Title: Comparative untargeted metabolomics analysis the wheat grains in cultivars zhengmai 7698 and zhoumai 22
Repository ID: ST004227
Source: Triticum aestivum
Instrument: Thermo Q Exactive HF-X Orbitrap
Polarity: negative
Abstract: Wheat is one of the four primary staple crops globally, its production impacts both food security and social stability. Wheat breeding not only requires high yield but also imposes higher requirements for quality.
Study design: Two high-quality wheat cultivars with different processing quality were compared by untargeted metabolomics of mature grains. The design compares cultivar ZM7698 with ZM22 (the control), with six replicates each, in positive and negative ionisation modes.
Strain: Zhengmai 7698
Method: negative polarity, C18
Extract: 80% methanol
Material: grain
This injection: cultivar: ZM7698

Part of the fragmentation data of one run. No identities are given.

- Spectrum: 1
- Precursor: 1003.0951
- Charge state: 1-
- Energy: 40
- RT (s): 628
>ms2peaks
595.158/10,
570.340/9,
415.077/9,
301.009/25,
300.968/17,
281.243/22,
280.237/72,
279.233/100,
158.895/9,
78.958/24
END

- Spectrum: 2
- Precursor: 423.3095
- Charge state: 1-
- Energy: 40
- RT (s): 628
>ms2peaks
355.322/100,
300.988/5,
255.237/9,
218.094/66,
217.089/5,
203.071/25,
202.066/6,
165.057/5,
152.995/26,
78.959/10
END

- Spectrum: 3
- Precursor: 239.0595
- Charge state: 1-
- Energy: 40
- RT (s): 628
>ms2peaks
223.028/100,
214.070/11,
102.956/41,
91.021/8,
74.990/6
END

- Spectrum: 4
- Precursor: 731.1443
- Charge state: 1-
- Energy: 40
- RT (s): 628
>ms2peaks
711.140/19,
309.090/15,
300.985/100,
255.237/50,
152.996/25,
146.175/19,
112.985/83,
99.104/16
END

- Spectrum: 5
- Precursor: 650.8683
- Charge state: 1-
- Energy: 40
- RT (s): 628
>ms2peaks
435.593/13,
300.989/100,
275.507/15,
244.457/13,
182.368/15,
174.957/17,
112.583/12,
62.503/35,
60.126/14,
56.778/12
END

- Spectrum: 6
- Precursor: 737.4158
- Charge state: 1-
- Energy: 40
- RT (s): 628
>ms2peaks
323.223/21,
300.978/100,
255.237/37,
192.964/13,
80.879/11,
68.002/12
END

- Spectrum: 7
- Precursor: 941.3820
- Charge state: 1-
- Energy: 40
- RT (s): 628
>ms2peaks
710.836/42,
544.925/18,
379.915/17,
300.978/100,
232.910/16,
168.007/16
END

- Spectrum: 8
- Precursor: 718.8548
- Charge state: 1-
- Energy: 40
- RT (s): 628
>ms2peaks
710.668/38,
710.547/26,
301.017/40,
300.974/100,
257.241/21,
256.240/25,
255.236/30,
245.979/21,
152.996/38,
78.958/48
END

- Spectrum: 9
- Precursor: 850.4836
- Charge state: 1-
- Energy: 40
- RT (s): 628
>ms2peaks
301.000/100,
300.936/22,
268.287/25,
267.023/23
END

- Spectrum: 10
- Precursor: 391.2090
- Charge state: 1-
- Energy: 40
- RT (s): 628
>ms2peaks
323.221/4,
255.233/100,
152.995/16
END

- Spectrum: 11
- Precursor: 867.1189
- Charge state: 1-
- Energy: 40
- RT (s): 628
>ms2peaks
710.396/27,
305.029/16,
300.986/100,
206.065/17
END

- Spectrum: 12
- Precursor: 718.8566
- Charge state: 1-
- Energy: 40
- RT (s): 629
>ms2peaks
710.172/43,
604.547/19,
580.932/22,
301.018/30,
300.976/100,
256.240/28,
255.236/55,
152.996/37,
78.958/42,
58.925/21
END

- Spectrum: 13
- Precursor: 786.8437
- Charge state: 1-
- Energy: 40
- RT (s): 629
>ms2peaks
550.901/36,
401.410/34,
301.010/100,
300.968/67
END

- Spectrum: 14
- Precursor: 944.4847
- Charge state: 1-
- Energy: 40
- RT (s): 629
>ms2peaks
710.300/45,
660.171/25,
657.700/23,
301.009/100,
300.967/59,
275.249/23,
185.223/22,
98.054/27
END

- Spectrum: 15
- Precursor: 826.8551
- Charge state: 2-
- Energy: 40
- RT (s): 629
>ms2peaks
1598.868/4,
1363.173/4,
766.538/75,
301.043/4,
300.977/12,
279.233/100,
277.218/5,
221.657/6,
221.636/8,
218.784/4
END

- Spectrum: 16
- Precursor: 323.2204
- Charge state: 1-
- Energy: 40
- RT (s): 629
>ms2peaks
323.221/61,
255.233/100,
215.888/5
END

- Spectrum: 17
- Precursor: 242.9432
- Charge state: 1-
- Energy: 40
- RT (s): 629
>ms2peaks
174.955/100,
146.960/75,
118.965/13
END

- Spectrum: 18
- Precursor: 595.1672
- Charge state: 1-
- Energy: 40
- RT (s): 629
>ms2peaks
459.209/17,
391.216/17,
323.220/41,
309.286/6,
300.999/13,
255.233/63,
248.964/14,
214.935/45,
180.974/13,
112.985/100
END

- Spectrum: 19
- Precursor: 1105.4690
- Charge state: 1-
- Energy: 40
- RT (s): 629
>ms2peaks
833.531/38,
710.057/29,
373.427/15,
318.093/14,
300.997/100,
186.808/13,
173.018/14,
104.031/13
END

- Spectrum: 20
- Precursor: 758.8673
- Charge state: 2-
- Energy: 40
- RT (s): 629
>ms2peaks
752.410/21,
726.392/48,
710.406/49,
342.273/23,
301.017/33,
300.976/100,
255.233/30,
241.011/27,
176.141/22,
171.101/65
END

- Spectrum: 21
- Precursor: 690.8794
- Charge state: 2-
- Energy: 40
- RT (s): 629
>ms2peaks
953.579/35,
852.478/38,
373.541/27,
300.990/100,
221.668/36,
221.646/71,
221.625/63,
125.816/26
END

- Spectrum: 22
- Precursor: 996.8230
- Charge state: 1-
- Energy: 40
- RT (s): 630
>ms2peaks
938.068/14,
709.981/27,
622.780/12,
300.986/100,
118.955/11
END

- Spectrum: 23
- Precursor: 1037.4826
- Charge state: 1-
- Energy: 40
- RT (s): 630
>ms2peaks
833.536/68,
710.651/30,
635.301/15,
359.008/15,
300.995/100,
255.235/17,
165.157/16,
92.867/18,
78.958/20
END

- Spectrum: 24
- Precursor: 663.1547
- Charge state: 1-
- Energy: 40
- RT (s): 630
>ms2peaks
459.213/26,
300.976/69,
255.236/45,
248.964/18,
218.819/21,
112.985/100,
98.884/17
END

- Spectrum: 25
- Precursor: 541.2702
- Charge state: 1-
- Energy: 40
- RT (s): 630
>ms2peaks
473.283/100,
301.004/18,
300.962/5,
205.159/14
END

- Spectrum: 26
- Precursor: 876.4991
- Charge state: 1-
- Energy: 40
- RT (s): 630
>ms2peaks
719.745/13,
574.871/12,
377.796/11,
317.702/10,
300.982/28,
238.173/11,
216.145/100,
186.897/11,
159.071/12,
141.864/11
END

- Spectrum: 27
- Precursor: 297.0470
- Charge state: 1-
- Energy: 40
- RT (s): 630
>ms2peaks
297.047/100,
281.018/9,
276.993/9,
269.279/5,
264.985/25,
256.984/8,
160.977/14,
149.009/46,
102.956/6,
92.928/10
END

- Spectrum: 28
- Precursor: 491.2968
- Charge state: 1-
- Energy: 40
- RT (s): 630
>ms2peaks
423.314/56,
355.327/57,
300.999/44,
213.900/24,
213.869/43,
213.831/100,
213.791/33,
174.195/17,
152.996/32,
112.985/51
END

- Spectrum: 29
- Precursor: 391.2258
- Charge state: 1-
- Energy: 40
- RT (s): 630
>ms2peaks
391.226/23,
255.233/100,
152.995/17,
123.044/6
END

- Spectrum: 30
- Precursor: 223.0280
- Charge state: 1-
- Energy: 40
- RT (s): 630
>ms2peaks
223.028/100,
206.996/4,
202.996/1,
182.989/1,
149.009/8,
112.986/1,
93.000/2,
74.990/9
END

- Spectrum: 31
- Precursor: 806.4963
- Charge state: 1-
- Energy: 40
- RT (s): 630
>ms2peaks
710.144/32,
580.112/19,
553.187/17,
485.244/20,
433.523/17,
300.982/100,
279.236/60,
192.791/17
END

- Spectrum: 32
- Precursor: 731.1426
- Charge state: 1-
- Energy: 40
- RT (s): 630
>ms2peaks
709.512/26,
627.291/13,
409.904/14,
370.253/15,
321.040/14,
300.985/100,
255.236/36,
152.996/17,
112.985/19,
68.062/12
END

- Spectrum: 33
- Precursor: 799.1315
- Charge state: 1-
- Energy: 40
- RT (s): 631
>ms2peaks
321.362/41,
301.021/100,
300.964/67,
112.986/37,
66.945/33
END

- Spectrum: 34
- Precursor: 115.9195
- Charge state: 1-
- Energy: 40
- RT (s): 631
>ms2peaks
115.920/100,
111.921/8,
109.030/7,
99.925/21
END

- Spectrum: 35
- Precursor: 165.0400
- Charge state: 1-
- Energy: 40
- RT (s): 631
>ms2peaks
165.040/32,
149.009/100,
74.990/7
END

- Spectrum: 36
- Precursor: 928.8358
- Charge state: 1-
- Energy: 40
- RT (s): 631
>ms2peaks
710.281/34,
328.764/16,
300.993/100,
206.853/13
END

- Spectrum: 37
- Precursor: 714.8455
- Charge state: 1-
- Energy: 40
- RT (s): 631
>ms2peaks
301.007/6,
255.233/100,
152.995/34,
78.958/25
END

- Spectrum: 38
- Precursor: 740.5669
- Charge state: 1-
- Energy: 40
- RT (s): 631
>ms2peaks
713.160/6,
300.993/21,
281.249/98,
280.237/12,
279.233/100,
152.995/8,
140.012/6,
78.958/17,
59.013/9
END

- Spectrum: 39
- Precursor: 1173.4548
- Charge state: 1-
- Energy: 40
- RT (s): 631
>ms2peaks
713.220/26,
623.184/24,
326.969/23,
308.916/23,
301.029/47,
300.971/100
END

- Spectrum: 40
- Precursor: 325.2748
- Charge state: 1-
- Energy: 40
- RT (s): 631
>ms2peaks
325.280/100,
304.988/5,
301.023/5,
300.981/24,
281.290/9,
279.269/15,
264.992/3,
183.014/9,
180.923/5,
136.933/4
END

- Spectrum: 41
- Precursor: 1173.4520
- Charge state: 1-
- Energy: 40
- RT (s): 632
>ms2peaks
1071.100/12,
833.539/15,
823.481/12,
710.099/30,
496.416/14,
300.984/100,
257.781/13,
187.867/14,
126.117/13
END

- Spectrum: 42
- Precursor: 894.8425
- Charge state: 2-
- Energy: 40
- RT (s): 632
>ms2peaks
1365.896/16,
301.014/24,
300.976/36,
246.418/14,
214.089/100,
214.063/93,
153.486/13,
139.864/13
END

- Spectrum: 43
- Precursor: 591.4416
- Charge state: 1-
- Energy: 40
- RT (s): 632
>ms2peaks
591.445/100,
576.430/21,
318.955/11,
301.003/27,
250.968/16,
248.963/21,
180.974/10,
133.029/27,
114.990/15,
112.985/80
END

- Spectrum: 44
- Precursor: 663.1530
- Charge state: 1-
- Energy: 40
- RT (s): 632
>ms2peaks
385.899/33,
379.360/30,
301.001/100,
263.878/27,
255.236/31,
226.760/32
END

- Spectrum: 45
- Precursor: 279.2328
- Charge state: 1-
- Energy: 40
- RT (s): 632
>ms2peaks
279.233/100,
259.004/2,
252.020/1,
238.997/2,
218.988/1,
215.856/6,
211.001/1,
190.993/1,
159.104/1,
58.993/1
END

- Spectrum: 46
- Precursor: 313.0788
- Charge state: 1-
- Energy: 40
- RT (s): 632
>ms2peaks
301.007/11,
267.273/5,
252.992/4,
93.001/9,
91.021/100,
74.990/25
END

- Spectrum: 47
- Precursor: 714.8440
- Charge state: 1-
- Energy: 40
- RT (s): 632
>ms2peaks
300.987/6,
255.233/100,
152.995/39,
78.958/32
END

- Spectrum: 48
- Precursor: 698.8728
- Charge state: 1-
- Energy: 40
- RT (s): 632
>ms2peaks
300.990/100,
202.275/12,
121.497/12,
97.594/12,
78.959/19,
62.524/34,
59.013/13,
53.549/11
END

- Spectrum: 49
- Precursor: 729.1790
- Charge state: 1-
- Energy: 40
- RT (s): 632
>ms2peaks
301.010/19,
214.402/100,
214.376/22,
187.767/8,
114.341/9,
108.699/8,
75.282/7,
67.318/8,
62.421/16,
50.939/8
END

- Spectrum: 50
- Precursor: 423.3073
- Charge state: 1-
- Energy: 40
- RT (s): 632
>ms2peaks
355.322/100,
301.001/8,
218.094/67,
214.217/6,
203.074/20,
203.054/5,
202.065/10,
165.056/7,
152.995/42,
78.959/15
END

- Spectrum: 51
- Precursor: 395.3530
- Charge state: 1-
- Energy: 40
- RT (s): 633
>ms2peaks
395.354/100,
367.234/5,
349.347/30,
339.240/3,
300.981/15,
295.311/2,
225.851/2,
190.928/8,
146.938/7,
102.948/5
END

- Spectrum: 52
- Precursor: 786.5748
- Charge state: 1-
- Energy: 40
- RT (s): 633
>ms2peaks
759.800/17,
571.032/16,
324.772/19,
300.997/27,
300.961/14,
217.912/100,
217.887/24
END

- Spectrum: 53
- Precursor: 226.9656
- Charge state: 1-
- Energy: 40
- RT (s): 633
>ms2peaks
206.990/11,
178.994/11,
163.000/8,
158.978/100,
142.993/9,
130.983/73,
114.988/20,
102.989/11,
92.995/8,
86.993/7
END

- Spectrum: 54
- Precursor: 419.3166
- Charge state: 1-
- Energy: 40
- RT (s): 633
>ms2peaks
419.321/100,
401.312/29,
375.333/28,
301.018/12,
300.976/46,
283.266/9,
158.892/10,
151.077/9,
136.053/13,
104.855/10
END

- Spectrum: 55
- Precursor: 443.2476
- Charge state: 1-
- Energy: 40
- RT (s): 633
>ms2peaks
443.247/23,
427.216/50,
359.153/100,
300.999/5,
238.932/12,
213.817/18,
170.945/4,
112.984/8,
102.956/26
END

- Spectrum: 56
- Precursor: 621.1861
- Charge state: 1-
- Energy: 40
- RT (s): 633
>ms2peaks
349.241/55,
300.981/63,
281.252/54,
248.963/18,
233.732/12,
112.985/100,
87.074/12,
67.020/14
END

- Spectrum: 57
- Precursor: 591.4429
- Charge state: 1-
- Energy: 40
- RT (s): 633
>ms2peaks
591.444/100,
576.430/17,
300.998/13,
250.968/9,
248.965/13,
215.149/38,
215.123/14,
133.028/32,
114.989/9,
112.984/39
END

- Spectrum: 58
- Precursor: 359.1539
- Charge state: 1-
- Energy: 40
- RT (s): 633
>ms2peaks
359.153/100,
357.141/3,
320.210/1,
301.007/7,
300.965/2,
277.079/2,
222.961/5,
154.974/2,
112.985/5
END

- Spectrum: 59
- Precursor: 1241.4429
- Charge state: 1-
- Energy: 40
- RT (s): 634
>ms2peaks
301.005/100,
226.257/26,
133.860/25,
98.982/34
END

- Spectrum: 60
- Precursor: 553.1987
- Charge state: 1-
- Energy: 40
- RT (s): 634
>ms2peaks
417.224/8,
349.236/62,
300.971/5,
281.249/46,
248.961/6,
180.972/13,
112.985/100
END

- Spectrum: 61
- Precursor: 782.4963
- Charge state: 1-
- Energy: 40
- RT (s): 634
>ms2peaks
711.623/38,
436.433/20,
300.982/100,
255.236/39,
243.091/20,
163.187/18,
159.066/21,
147.890/20
END

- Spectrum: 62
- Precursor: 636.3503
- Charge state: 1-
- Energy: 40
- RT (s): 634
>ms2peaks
398.370/9,
300.993/100,
244.918/12,
234.092/13,
227.259/13,
223.881/11,
112.985/20
END

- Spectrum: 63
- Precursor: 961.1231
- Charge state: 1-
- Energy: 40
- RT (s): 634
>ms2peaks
344.969/13,
301.001/34,
300.966/12,
214.723/100,
214.696/48,
154.258/11,
146.647/9,
132.331/11,
94.138/12
END

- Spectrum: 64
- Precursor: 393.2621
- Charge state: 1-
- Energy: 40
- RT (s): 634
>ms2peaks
393.263/74,
355.080/7,
325.274/100,
300.992/23,
281.283/27,
281.257/7,
279.272/9,
257.242/11,
214.856/72,
89.023/31
END

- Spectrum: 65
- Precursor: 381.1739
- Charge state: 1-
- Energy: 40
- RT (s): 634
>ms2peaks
381.179/100,
301.002/20,
176.963/5,
174.957/8,
149.098/9,
116.927/74,
115.920/26,
100.933/6,
99.925/52
END

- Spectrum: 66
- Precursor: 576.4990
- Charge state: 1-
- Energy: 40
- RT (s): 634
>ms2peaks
372.949/40,
334.278/38,
320.264/84,
300.996/100,
279.236/75,
213.016/32,
194.784/39,
133.030/45,
86.082/34
END

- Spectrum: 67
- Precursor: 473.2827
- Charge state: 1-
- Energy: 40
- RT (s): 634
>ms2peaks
473.283/100,
457.252/5,
300.977/2,
267.119/1,
205.159/13,
78.958/1
END

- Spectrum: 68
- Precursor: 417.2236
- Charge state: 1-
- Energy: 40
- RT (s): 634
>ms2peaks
349.236/100,
301.000/7,
281.249/77,
112.985/58
END

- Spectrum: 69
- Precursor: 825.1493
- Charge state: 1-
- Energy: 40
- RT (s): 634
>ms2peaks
710.279/29,
361.062/10,
331.118/10,
301.009/55,
300.967/27,
279.233/100,
277.217/71,
168.045/12,
112.985/24,
78.958/15
END

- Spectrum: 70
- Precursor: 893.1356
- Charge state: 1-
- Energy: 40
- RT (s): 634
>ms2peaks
711.229/32,
711.106/38,
301.008/100,
300.966/32,
199.871/25,
112.985/31
END

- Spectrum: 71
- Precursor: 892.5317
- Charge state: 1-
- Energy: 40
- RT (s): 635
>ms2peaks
710.394/22,
576.535/13,
568.608/13,
478.349/11,
300.995/100,
286.823/12,
233.035/13
END

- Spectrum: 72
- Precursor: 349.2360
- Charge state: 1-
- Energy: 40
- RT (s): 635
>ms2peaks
349.236/62,
281.249/100
END

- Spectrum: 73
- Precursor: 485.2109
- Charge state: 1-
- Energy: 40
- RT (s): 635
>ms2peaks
349.236/100,
300.990/8,
281.249/84,
180.973/7,
112.985/88
END

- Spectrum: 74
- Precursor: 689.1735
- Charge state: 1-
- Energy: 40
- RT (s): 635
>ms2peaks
572.455/13,
485.216/21,
417.230/16,
349.238/24,
301.004/48,
300.962/24,
281.252/28,
248.962/17,
180.975/15,
112.984/100
END

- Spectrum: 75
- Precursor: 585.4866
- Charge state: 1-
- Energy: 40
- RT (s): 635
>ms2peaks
585.487/88,
300.987/7,
281.249/100,
281.217/4
END

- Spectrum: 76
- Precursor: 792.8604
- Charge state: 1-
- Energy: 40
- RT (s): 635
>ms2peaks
548.772/49,
321.218/45,
300.977/100,
61.978/46
END

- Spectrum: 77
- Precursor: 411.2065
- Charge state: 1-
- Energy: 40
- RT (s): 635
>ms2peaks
411.207/100,
383.216/3,
381.195/13,
379.185/3,
361.176/3,
300.986/6,
281.250/5,
160.976/13,
146.962/4,
118.965/7
END

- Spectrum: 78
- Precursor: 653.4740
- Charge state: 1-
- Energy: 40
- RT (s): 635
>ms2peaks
585.490/36,
513.711/6,
391.791/6,
349.236/77,
300.995/33,
281.248/100
END

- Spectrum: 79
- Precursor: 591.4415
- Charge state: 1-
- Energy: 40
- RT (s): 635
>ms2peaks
591.446/100,
576.420/20,
300.992/15,
250.968/7,
248.965/13,
213.250/5,
133.028/37,
114.989/6,
112.985/27,
105.034/5
END

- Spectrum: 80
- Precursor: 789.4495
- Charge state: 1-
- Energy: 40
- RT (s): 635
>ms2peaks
650.034/14,
561.757/16,
349.236/88,
301.008/29,
300.970/28,
294.310/15,
281.249/100,
183.160/14,
112.986/44,
76.105/17
END

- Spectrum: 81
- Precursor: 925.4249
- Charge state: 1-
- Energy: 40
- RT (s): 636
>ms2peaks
710.350/31,
710.234/45,
349.240/32,
301.016/78,
300.972/100,
281.253/36,
119.078/24,
112.985/28,
93.107/30,
64.004/25
END

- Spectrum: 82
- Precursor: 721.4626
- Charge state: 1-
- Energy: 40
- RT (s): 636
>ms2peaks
711.338/25,
705.798/7,
585.495/31,
502.873/8,
475.440/7,
349.236/100,
300.988/77,
281.249/92,
255.235/13,
112.986/22
END

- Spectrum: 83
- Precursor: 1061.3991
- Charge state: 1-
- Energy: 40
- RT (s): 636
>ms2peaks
1006.974/19,
764.531/25,
450.028/21,
349.240/21,
300.989/100,
281.253/57,
247.048/14,
183.088/17
END

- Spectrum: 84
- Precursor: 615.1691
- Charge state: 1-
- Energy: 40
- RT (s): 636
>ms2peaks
411.211/22,
300.985/100,
174.957/19,
94.936/9,
71.880/10
END

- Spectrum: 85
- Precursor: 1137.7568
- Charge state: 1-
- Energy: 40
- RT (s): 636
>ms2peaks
960.300/12,
833.514/100,
710.828/19,
439.687/12,
301.010/34,
300.968/30,
279.237/26,
255.235/26,
241.013/17,
78.958/24
END

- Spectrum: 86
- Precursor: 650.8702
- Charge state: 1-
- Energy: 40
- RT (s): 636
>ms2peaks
457.906/28,
300.994/100,
221.649/62,
221.628/38,
181.811/29,
169.747/28,
62.265/22,
60.586/23
END

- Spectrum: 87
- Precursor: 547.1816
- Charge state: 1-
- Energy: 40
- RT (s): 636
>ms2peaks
453.237/9,
447.009/10,
411.206/100,
300.994/87,
242.946/9,
174.956/56,
160.977/13,
154.917/9,
146.960/40,
118.966/9
END

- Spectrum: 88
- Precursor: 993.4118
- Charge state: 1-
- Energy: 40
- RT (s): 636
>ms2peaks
782.302/56,
349.240/77,
301.011/70,
300.977/100,
281.251/80,
209.887/59,
128.992/55,
74.936/48
END

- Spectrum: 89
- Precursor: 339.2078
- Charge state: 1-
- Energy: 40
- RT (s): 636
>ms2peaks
339.206/100,
317.344/3,
300.991/19,
281.249/22,
271.232/4,
250.995/3,
183.014/9,
120.117/3,
59.013/3
END

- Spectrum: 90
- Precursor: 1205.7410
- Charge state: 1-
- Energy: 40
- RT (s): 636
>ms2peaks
833.523/75,
710.415/25,
710.297/26,
570.548/16,
433.216/17,
404.245/18,
301.007/100,
300.965/32,
279.233/21,
158.944/17
END

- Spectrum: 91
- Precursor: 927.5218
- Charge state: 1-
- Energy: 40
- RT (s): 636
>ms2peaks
711.068/19,
710.949/17,
421.116/11,
300.984/100
END

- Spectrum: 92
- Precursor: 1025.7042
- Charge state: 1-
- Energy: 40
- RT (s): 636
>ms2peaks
983.841/27,
592.004/27,
585.494/58,
427.478/28,
300.977/77,
289.906/26,
281.253/100,
255.925/26,
158.933/26,
106.899/25
END

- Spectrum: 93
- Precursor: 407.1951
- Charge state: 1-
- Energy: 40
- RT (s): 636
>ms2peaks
363.185/100,
361.431/4,
339.211/17,
326.991/5,
301.001/21,
236.760/4,
158.923/5,
147.085/5,
102.957/18
END

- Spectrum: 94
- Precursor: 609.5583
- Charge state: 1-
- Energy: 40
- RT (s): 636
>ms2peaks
473.288/78,
301.019/47,
300.978/100,
184.005/43,
99.092/35
END

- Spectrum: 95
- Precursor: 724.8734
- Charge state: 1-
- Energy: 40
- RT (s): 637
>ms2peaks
696.625/11,
301.007/19,
300.967/18,
258.178/9,
222.044/8,
214.187/100,
214.161/38,
112.985/22
END

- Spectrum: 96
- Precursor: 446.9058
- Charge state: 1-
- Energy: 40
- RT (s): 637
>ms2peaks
362.159/5,
310.935/8,
242.943/43,
220.057/10,
220.030/7,
174.955/100,
146.960/37
END

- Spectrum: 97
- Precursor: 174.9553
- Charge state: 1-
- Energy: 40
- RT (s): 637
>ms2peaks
174.955/17,
160.976/6,
146.960/100,
118.965/32
END

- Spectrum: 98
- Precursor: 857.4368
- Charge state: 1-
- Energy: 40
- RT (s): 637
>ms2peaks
755.877/14,
710.184/23,
710.072/24,
416.387/15,
349.239/24,
301.005/100,
300.963/29,
282.211/14,
143.136/13,
112.985/18
END

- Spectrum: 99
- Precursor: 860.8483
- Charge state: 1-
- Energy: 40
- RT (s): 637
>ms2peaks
710.081/21,
300.977/55,
282.257/34,
281.252/45,
280.240/34,
279.235/53,
241.015/30,
152.997/33,
96.969/28,
78.958/100
END

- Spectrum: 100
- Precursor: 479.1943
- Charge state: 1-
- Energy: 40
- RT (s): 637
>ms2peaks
411.206/100,
381.199/11,
300.989/36,
274.888/7,
206.900/6,
174.956/38,
160.978/11,
158.925/6,
146.960/24,
118.966/13
END

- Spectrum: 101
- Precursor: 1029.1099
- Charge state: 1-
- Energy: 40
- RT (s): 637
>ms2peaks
916.140/28,
711.934/24,
711.682/24,
686.936/24,
641.408/24,
301.026/40,
300.975/100,
209.182/24
END

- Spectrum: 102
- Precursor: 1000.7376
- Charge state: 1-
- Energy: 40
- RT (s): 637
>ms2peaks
1000.739/62,
300.981/8,
279.233/100,
152.996/5,
78.958/16
END

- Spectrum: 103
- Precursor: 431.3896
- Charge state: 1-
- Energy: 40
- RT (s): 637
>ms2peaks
431.390/100,
389.385/4,
306.775/1,
300.992/12,
226.969/4,
194.162/1,
158.979/5,
130.983/3,
84.047/1,
68.045/1
END

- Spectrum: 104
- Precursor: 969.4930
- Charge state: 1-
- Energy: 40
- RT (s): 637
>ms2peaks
953.015/23,
833.537/27,
500.786/22,
358.090/18,
303.097/19,
301.002/31,
217.246/35,
217.220/100,
208.871/18,
73.088/17
END

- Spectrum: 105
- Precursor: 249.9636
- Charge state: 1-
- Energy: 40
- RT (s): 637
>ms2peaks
181.976/5,
113.988/98,
112.984/100
END

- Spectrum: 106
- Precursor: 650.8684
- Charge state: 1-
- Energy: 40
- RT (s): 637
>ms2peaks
445.594/14,
300.997/100,
164.878/15,
160.354/17,
92.279/14,
68.223/14,
66.702/14,
62.489/23,
62.486/14,
50.565/13
END

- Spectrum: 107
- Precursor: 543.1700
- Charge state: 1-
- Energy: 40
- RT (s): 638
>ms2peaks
339.211/30,
301.013/21,
281.253/16,
247.866/14,
221.119/13,
102.956/100
END

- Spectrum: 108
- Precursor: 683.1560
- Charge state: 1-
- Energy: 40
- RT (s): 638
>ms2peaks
671.143/26,
495.306/27,
310.847/24,
301.012/30,
300.981/34,
275.152/27,
219.752/100,
189.202/23
END

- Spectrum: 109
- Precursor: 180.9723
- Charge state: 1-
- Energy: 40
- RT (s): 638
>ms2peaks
149.009/4,
112.985/100
END

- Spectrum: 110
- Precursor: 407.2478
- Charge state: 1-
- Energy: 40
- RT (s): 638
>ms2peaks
407.247/19,
363.185/100,
339.209/8,
301.000/9,
214.045/38,
147.086/7,
102.956/8
END

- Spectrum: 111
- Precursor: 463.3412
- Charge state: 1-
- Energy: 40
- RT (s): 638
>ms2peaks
463.340/43,
395.354/100,
395.226/32,
367.237/16,
349.352/27,
339.245/9,
300.982/72,
270.168/8,
152.996/14,
57.017/7
END

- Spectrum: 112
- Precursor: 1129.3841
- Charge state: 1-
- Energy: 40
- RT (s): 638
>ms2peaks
677.463/11,
349.240/16,
301.009/20,
300.971/23,
263.994/11,
216.225/100,
145.126/10,
111.093/10
END

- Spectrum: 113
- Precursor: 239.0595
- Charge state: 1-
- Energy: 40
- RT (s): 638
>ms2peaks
223.028/100,
102.956/29,
91.021/7,
74.989/5
END

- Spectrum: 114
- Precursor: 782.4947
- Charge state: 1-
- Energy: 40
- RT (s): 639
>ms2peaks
744.037/11,
710.969/30,
406.777/11,
382.036/11,
300.986/100,
255.236/13,
203.243/11
END

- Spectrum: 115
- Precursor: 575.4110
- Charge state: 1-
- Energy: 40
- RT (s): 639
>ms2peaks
575.409/100,
560.386/27,
560.306/7,
303.170/4,
301.007/23,
224.903/4,
133.029/29,
112.986/6,
105.034/5,
63.934/4
END

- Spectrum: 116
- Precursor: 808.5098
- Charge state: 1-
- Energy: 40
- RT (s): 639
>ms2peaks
710.644/40,
320.871/14,
300.983/100,
281.253/23,
279.234/15,
158.887/14
END

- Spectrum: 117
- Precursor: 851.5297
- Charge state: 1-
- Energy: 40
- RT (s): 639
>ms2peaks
710.736/34,
710.531/35,
554.927/41,
301.011/100,
300.964/64,
281.252/42,
264.059/29,
67.065/31
END

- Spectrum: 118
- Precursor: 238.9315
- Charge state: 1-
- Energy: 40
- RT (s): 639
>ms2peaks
223.028/100,
102.956/30,
91.021/7,
74.990/5
END
